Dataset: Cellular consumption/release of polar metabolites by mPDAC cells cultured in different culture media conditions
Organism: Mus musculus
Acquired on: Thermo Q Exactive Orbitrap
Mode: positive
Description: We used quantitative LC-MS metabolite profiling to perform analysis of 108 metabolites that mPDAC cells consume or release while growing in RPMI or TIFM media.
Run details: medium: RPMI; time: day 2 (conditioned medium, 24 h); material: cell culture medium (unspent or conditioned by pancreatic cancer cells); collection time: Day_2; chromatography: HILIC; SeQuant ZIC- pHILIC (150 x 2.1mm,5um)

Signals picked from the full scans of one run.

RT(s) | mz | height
35 | 104.071 | 4.1e6
39 | 104.071 | 3.8e6
57 | 104.071 | 4.3e6
62 | 83.061 | 1.4e6
75 | 104.071 | 4.6e6
85 | 104.071 | 4.5e6
101 | 104.071 | 4.8e6
107 | 934.642 | 3.0e6
108 | 673.672 | 3.1e6
108 | 807.669 | 1.4e6
108 | 645.650 | 1.3e6
108 | 480.317 | 1.0e6
108 | 587.545 | 9.1e5
109 | 654.333 | 4.5e7
109 | 671.657 | 3.3e6
109 | 675.687 | 2.5e6
109 | 669.641 | 1.4e6
109 | 782.673 | 1.3e6
109 | 950.636 | 1.3e6
109 | 621.311 | 1.2e6
109 | 419.317 | 9.8e5
109 | 670.654 | 8.5e5
109 | 657.342 | 8.2e5
109 | 688.609 | 8.0e5
109 | 758.222 | 7.5e5
109 | 643.634 | 6.9e5
109 | 628.552 | 6.9e5
111 | 680.481 | 1.5e7
111 | 638.338 | 1.3e7
111 | 779.645 | 9.2e6
111 | 813.715 | 7.3e6
111 | 532.441 | 7.2e6
111 | 811.699 | 6.7e6
111 | 809.684 | 3.5e6
111 | 391.285 | 3.2e6
111 | 800.651 | 3.0e6
111 | 637.306 | 2.9e6
111 | 660.578 | 2.4e6
111 | 72.703 | 2.2e6
111 | 677.703 | 1.8e6
111 | 810.558 | 1.7e6
111 | 647.666 | 1.7e6
111 | 672.669 | 1.1e6
111 | 834.601 | 8.4e5
111 | 799.645 | 8.4e5
111 | 424.067 | 8.1e5
111 | 833.242 | 7.6e5
111 | 75.608 | 7.6e5
112 | 797.692 | 8.2e6
112 | 785.692 | 6.0e6
112 | 783.676 | 4.1e6
112 | 778.642 | 3.0e6
112 | 794.666 | 2.8e6
112 | 663.455 | 2.2e6
112 | 492.325 | 1.3e6
112 | 808.680 | 1.2e6
112 | 854.583 | 1.2e6
112 | 92.081 | 1.2e6
112 | 458.421 | 1.1e6
112 | 768.657 | 1.1e6
112 | 159.523 | 1.1e6
112 | 91.521 | 9.8e5
112 | 812.615 | 9.8e5
112 | 786.600 | 9.0e5
112 | 504.432 | 8.7e5
112 | 88.967 | 8.6e5
112 | 487.406 | 8.5e5
112 | 72.814 | 7.4e5
113 | 824.703 | 6.7e7
113 | 826.718 | 5.1e7
113 | 742.638 | 2.0e7
113 | 678.479 | 5.2e6
113 | 755.654 | 4.7e6
113 | 722.506 | 3.8e6
113 | 91.633 | 3.1e6
113 | 766.531 | 2.8e6
113 | 770.672 | 2.4e6
113 | 91.857 | 2.3e6
113 | 810.601 | 2.1e6
113 | 754.651 | 1.5e6
113 | 753.638 | 1.3e6
113 | 76.396 | 9.5e5
113 | 854.740 | 7.8e5
113 | 91.745 | 7.3e5
113 | 898.611 | 6.9e5
113 | 836.615 | 6.7e5
114 | 822.687 | 3.6e7
114 | 798.695 | 2.7e7
114 | 828.734 | 2.7e7
114 | 821.684 | 1.1e7
114 | 634.453 | 6.4e6
114 | 590.428 | 5.9e6
114 | 502.375 | 5.5e6
114 | 781.661 | 5.2e6
114 | 795.677 | 4.6e6
114 | 815.730 | 3.0e6
114 | 812.711 | 2.3e6
114 | 733.620 | 1.9e6
114 | 810.695 | 1.8e6
114 | 414.322 | 1.8e6
